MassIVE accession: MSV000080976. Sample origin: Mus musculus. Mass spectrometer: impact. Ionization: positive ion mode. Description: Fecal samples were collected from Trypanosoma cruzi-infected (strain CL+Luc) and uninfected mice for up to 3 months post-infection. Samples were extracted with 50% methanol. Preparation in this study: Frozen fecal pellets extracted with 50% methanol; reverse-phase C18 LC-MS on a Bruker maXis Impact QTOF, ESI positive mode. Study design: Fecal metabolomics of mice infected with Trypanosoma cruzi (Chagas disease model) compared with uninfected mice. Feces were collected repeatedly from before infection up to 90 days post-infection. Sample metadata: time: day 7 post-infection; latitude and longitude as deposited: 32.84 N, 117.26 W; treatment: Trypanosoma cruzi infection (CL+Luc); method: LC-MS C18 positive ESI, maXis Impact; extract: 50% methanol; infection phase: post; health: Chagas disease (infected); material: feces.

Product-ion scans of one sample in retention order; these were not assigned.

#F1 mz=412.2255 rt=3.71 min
strong (>30%): 120.087
medium (5-30%): 70.073 72.090 84.087 86.103 110.077 121.091 136.080 137.066 146.065 147.120 159.097 166.089 171.119 175.123 176.110 177.107 199.113 221.134 227.108 228.053 249.126 252.157 267.135 323.096 340.232 374.176 393.228 409.225 410.221
weak (<5%): 130.091 133.107 158.124 269.163 390.126 395.243

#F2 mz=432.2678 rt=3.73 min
strong (>30%): 86.103 130.093 136.082 147.118 187.112 215.108 260.201 279.102
medium (5-30%): 72.090 84.087 91.061 110.077 119.053 120.089 129.107 130.070 132.086 137.067 159.098 173.135 199.186 201.125 216.127 224.066 228.021 228.065 249.163 251.107 255.117 273.128 280.106 345.196 378.171 392.184 429.251 430.254

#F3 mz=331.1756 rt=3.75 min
strong (>30%): 259.156 331.176
medium (5-30%): 260.159
weak (<5%): 110.078 120.087 145.107 201.113 243.095

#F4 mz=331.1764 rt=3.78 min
strong (>30%): 259.156 331.177
medium (5-30%): 260.158 269.193 287.203
weak (<5%): 109.109 120.088 145.106 147.119 155.089 159.120 169.106 171.122 185.137 211.155 213.168 241.201 251.183 259.109 259.212 297.185

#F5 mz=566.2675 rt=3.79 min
strong (>30%): 130.071 159.098 233.154 235.124 331.153
medium (5-30%): 70.073 74.069 86.104 110.078 120.087 131.073 132.085 132.108 136.081 160.099 162.081 169.138 187.091 187.152 212.108 215.144 234.139 236.124 243.094 250.123 272.182 273.181 275.167 278.117 286.145 332.146 375.170 484.300 512.223 563.285 564.292

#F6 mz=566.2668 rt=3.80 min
strong (>30%): 130.071 159.097 233.154 234.140 235.124 331.154
medium (5-30%): 74.067 86.105 110.078 116.077 120.086 132.086 132.108 136.082 160.100 162.084 169.137 180.104 184.113 187.089 187.149 212.106 215.144 236.124 243.093 250.123 263.144 272.181 278.118 332.156 349.167 375.171 484.311 512.222 563.286 564.292

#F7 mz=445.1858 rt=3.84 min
strong (>30%): 206.122 377.217 445.185
medium (5-30%): 72.089 86.104 110.078 116.076 120.088 130.071 130.094 132.088 132.105 136.081 137.064 156.083 159.098 167.076 170.067 173.134 180.106 183.155 185.168 195.090 197.132 201.128 205.136 207.127 216.106 225.169 297.182 299.139 300.144 300.194 442.271 443.174 443.224

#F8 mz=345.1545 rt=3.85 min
strong (>30%): 273.135 345.155
medium (5-30%): 85.036 121.107 130.071 131.092 133.107 197.063 228.053 251.082 274.137 287.155 299.113 309.085 327.098
weak (<5%): 70.074 91.062 110.080 111.084 137.101 159.092 159.120 161.060 166.093 194.092 208.079 213.138 215.128 225.096 255.077 256.054 263.090 273.081 275.143 279.132 281.095

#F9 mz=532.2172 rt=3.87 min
strong (>30%): 532.218
medium (5-30%): 110.078 120.086 257.143 285.139
weak (<5%): 70.072 86.104 116.077 130.072 130.092 132.072 136.082 137.065 138.073 156.084 159.097 173.133 199.184 201.128 206.121 212.123 225.166 227.177 243.174 245.155 258.150 263.142 267.117 271.172 380.214 381.217 450.295 451.302 529.207 529.316 530.201

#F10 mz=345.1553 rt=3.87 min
strong (>30%): 273.134 345.155
medium (5-30%): 81.078 85.036 86.103 95.063 107.054 107.093 110.075 119.092 120.086 123.123 130.071 131.091 133.108 137.065 137.138 144.086 145.108 147.122 149.139 156.084 159.121 160.078 217.088 273.093 274.136 279.143 281.097 285.167 287.154 299.103 301.098 309.092 327.100 328.105

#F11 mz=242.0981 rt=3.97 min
strong (>30%): 137.066 179.007 197.016 215.027
medium (5-30%): 94.047 122.042 138.069 150.073 160.996 187.082 198.021 211.081 229.043 229.089
weak (<5%): 72.090 107.054 110.077 123.047 165.045 167.037 169.069 174.049 180.011 188.063 192.016 193.069 194.077 205.089 210.025 211.031 216.034 227.072 228.033 238.016 239.026 242.099

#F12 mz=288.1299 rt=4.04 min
strong (>30%): 183.089
medium (5-30%): 79.061 81.078 85.036 91.061 93.075 97.019 99.086 105.075 107.056 107.092 109.109 111.033 119.091 120.085 130.071 133.107 135.118 139.027 140.077 145.108 153.024 156.083 159.123 161.064 166.128 167.112 182.106 183.125 184.089 184.117 184.139 185.104 189.068 247.094 268.230

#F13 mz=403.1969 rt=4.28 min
strong (>30%): 331.177 403.197
medium (5-30%): 107.092 273.170 274.169 332.179 345.190
weak (<5%): 86.102 109.072 119.092 121.071 130.069 137.104 147.123 187.120 195.065 199.115 209.062 251.179 274.137 280.113 313.113 346.187 357.172

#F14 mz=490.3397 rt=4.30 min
strong (>30%): 490.338
medium (5-30%): 85.034 86.103 109.107 120.088 147.121 265.218 293.215 294.217
weak (<5%): 81.077 93.077 95.091 107.093 116.075 121.107 123.124 133.105 135.122 139.116 144.107 159.123 173.124 184.079 233.168 243.175 247.210 257.192 275.204 285.103 345.149 349.243 359.221 367.163 377.238 410.256 488.328

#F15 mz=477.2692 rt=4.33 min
strong (>30%): 405.248 477.268
medium (5-30%): 85.035 247.089 279.236 351.188 369.196 406.252 451.168
weak (<5%): 95.092 109.107 121.106 123.122 125.088 126.026 144.108 147.119 151.117 159.122 161.137 199.152 225.165 229.079 261.226 287.118 333.177 337.255 347.209 352.193 370.201 387.206 407.258 419.265 433.160 462.265 475.253

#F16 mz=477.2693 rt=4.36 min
strong (>30%): 405.249 477.269
medium (5-30%): 85.034 351.187 369.198 406.252
weak (<5%): 95.093 107.091 109.107 110.075 120.086 121.107 123.122 126.029 144.106 159.122 162.119 187.151 199.149 229.081 247.090 261.220 279.233 333.178 337.256 343.168 347.207 352.189 370.202 387.210 407.250 419.267 433.156 451.167 462.266 475.255

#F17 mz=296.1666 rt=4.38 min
strong (>30%): 110.068 124.082 125.088 164.076 211.127 225.144 285.164
medium (5-30%): 93.076 95.093 96.086 107.094 126.098 133.106 136.083 147.122 157.103 159.121 161.054 169.097 180.102 181.092 184.102 197.111 199.993 201.167 212.132 223.121 226.149 239.157 253.199 269.130 270.142 271.149 282.140 283.148 286.168

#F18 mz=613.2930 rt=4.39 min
strong (>30%): 343.169 365.150 536.237 591.320 613.301
medium (5-30%): 148.009 202.090 313.155 321.161 325.157 337.257 344.172 366.153 367.162 395.260 462.269 463.274 466.238 467.244 484.251 490.234 491.237 500.216 502.263 506.202 518.229 520.272 537.242 538.235 554.250 592.322 593.331
weak (<5%): 399.130 400.130 468.249 569.310

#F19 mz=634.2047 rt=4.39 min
strong (>30%): 536.238 537.241
medium (5-30%): 522.250 538.239 554.247
weak (<5%): 343.168 345.145 500.217 518.226 534.222 539.239 555.252 582.749 583.257

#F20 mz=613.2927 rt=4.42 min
strong (>30%): 343.169 365.151 462.270 536.236 591.319 613.301
medium (5-30%): 120.087 136.083 148.009 202.089 207.117 313.156 319.243 321.162 325.155 337.257 344.172 366.155 395.260 463.274 466.235 467.243 480.276 484.250 490.235 491.241 500.213 502.262 518.222 520.273 537.238 538.235 538.275 554.248 592.324 593.333

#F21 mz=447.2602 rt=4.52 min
strong (>30%): 375.238 447.260
medium (5-30%): 124.082 137.065 253.197 376.242 445.261
weak (<5%): 95.091 105.078 110.077 121.106 123.124 131.089 134.031 135.123 136.067 140.113 145.108 147.122 151.118 156.081 159.123 213.167 250.147 271.211 279.235 287.203 293.216 351.184 367.191 369.199 377.241 395.300 404.292 413.307 444.266

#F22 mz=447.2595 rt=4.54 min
strong (>30%): 375.239 447.260
medium (5-30%): 376.241 445.260
weak (<5%): 110.078 124.081 134.033 136.069 137.065 140.113 151.117 156.081 161.139 223.137 253.198 351.190 377.241

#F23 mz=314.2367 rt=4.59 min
strong (>30%): 85.036 144.107 314.238
medium (5-30%): 69.077 81.077 91.059 93.076 108.049 109.108 110.075 111.123 133.108 135.124 137.105 153.132 157.085 162.065 171.145 214.114 225.109 227.127 255.114 255.162
weak (<5%): 95.093 137.064 151.114 159.089 161.072 217.075 222.150 253.086

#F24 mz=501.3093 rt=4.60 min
strong (>30%): 217.175 245.169 273.164
medium (5-30%): 86.104 98.103 116.077 126.028 132.087 134.103 157.108 199.150 208.068 209.138 213.169 218.176 227.146 229.159 246.173 274.166 319.246 337.256 462.270 463.273 499.263 499.299
weak (<5%): 107.092 109.108 135.124 145.106 161.135 185.140 241.158 320.250 338.261 345.147 464.283

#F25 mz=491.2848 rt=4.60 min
strong (>30%): 419.264 491.285
medium (5-30%): 233.168 351.186 369.199 420.268 489.318
weak (<5%): 86.103 116.076 120.088 147.122 247.091 330.206 333.180 352.197 361.225 387.210 421.269 465.252 488.299 489.261

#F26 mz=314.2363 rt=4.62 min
strong (>30%): 85.036
medium (5-30%): 69.079 93.078 95.092 107.091 109.108 135.124 144.108 153.133 255.163 256.086 314.236
weak (<5%): 81.077 86.040 97.070 110.064 111.123 129.083 137.066 143.090 145.105 157.089 159.031 159.123 167.074 171.070 171.142 175.149 183.122 186.044 214.035 223.121 227.185 232.128 256.167 260.043

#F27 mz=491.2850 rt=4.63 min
strong (>30%): 419.264 491.285
medium (5-30%): 351.187 420.267 489.318
weak (<5%): 120.087 137.065 233.167 247.091 261.165 287.166 333.174 361.225 367.133 367.181 368.138 369.198 387.203 421.272 465.257

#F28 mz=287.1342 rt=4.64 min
strong (>30%): 85.036 162.119 163.975 181.984 199.995 218.005
medium (5-30%): 86.039 93.077 95.093 102.098 103.046 105.076 119.092 131.088 135.121 144.108 145.106 147.124 148.052 149.065 157.107 163.122 169.104 173.052 181.110 182.985 193.045 203.109 224.132 229.077 243.092 254.000

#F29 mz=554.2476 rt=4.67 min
strong (>30%): 148.010 554.248
medium (5-30%): 144.107 288.197 373.202 396.182 428.213 453.299 498.215 536.238 551.357
weak (<5%): 110.077 126.027 137.065 149.013 159.123 177.061 227.106 267.171 297.202 372.218 374.204 414.197 432.277 454.306 455.316 457.267 457.330 499.216 500.219 537.241 538.241 551.301 552.233 552.288 552.354

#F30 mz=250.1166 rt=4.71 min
strong (>30%): 134.052 182.054
medium (5-30%): 152.063 165.029 167.031 183.055 194.054
weak (<5%): 69.078 95.092 109.056 135.054 140.035 150.003 160.071 184.050 234.956

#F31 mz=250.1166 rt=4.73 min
strong (>30%): 134.052 182.055
medium (5-30%): 152.062 165.030 183.055 184.051 194.058
weak (<5%): 95.092 119.095 121.107 133.106 135.054 147.056 150.004 153.029 167.032 250.116

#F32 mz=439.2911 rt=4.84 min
strong (>30%): 85.036 123.050 131.076 137.066 277.184 308.068 351.091
medium (5-30%): 85.070 103.082 107.092 119.091 122.040 135.086 135.122 138.069 144.051 144.109 145.035 145.107 147.121 149.065 151.081 159.122 177.061 247.125 249.188 250.146 254.200 278.185 325.110 379.218 382.322 400.336 422.165 437.248 439.291

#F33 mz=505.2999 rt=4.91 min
strong (>30%): 433.280 505.300
medium (5-30%): 355.265 434.283
weak (<5%): 85.036 121.107 133.105 147.122 149.137 159.122 161.137 247.208 275.207 293.216 373.275 409.186 434.242 435.286 447.293 472.329 502.286 502.317 503.296

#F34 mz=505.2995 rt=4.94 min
strong (>30%): 433.279 505.300
medium (5-30%): 434.280 447.297 503.300
weak (<5%): 85.036 93.078 107.091 109.107 121.108 133.106 135.123 137.064 143.091 145.105 147.122 159.121 161.138 171.122 193.090 201.169 275.205 293.221 323.122 355.267 356.265 369.186 373.279 435.279 448.301 472.328 479.231 487.302 489.316 502.290 503.338

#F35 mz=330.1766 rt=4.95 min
strong (>30%): 208.174 225.135
medium (5-30%): 119.091 123.123 139.026 141.134 209.158 226.138 226.184 244.140 266.162 270.159
weak (<5%): 81.077 85.035 88.047 91.062 93.076 96.050 101.049 111.034 121.106 127.026 133.106 140.149 143.091 145.109 147.122 155.094 157.109 161.139 198.135 227.134 248.167 260.040 284.165 315.058

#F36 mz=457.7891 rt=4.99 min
strong (>30%): 389.254
medium (5-30%): 85.035 95.091 107.091 147.122 159.123 161.138 279.235 353.206 355.268 371.217 387.238 390.258 429.235 431.267 447.243
weak (<5%): 81.077 109.109 119.091 121.106 123.121 131.075 133.107 135.123 144.107 149.138 173.138 199.152 331.212 351.188 356.270 409.186 432.270 445.204 449.274 456.242

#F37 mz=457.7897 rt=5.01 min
strong (>30%): 389.254
medium (5-30%): 85.035 95.094 105.076 107.093 119.091 121.108 135.123 144.107 145.107 147.122 149.138 159.122 161.139 199.151 279.234 355.267 363.217 369.199 371.212 387.237 390.256 411.223 413.257 429.239 431.268 445.204 447.245 448.247 455.261
weak (<5%): 131.075 131.091 187.153 333.177 353.202 356.266

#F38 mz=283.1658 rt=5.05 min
strong (>30%): 206.119 215.124 224.130 233.135
medium (5-30%): 81.078 91.063 93.077 95.092 105.076 107.092 119.092 131.090 133.107 143.061 144.069 145.107 147.122 157.107 159.123 161.138 170.085 173.137 178.104 187.111 190.099 191.114 196.101 197.113 200.120 203.063 205.118 223.122 253.115 269.109 269.193 271.126

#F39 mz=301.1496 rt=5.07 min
strong (>30%): 85.035 162.117 181.984 199.997
medium (5-30%): 93.075 121.105 124.081 144.108 145.105 163.973 173.140 180.107 181.105 182.985 214.120 218.003 228.129 230.143 243.155 254.004 288.067 292.064

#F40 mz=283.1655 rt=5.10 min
strong (>30%): 206.119 215.124 224.129
medium (5-30%): 81.076 93.077 95.091 105.076 107.092 119.092 121.107 131.091 133.106 145.109 147.123 157.107 159.122 161.137 169.076 175.032 183.091 187.113 190.098 193.042 195.120 196.101 196.116 197.113 200.118 203.064 203.107 210.133 223.120 232.127 233.135 269.111 271.124
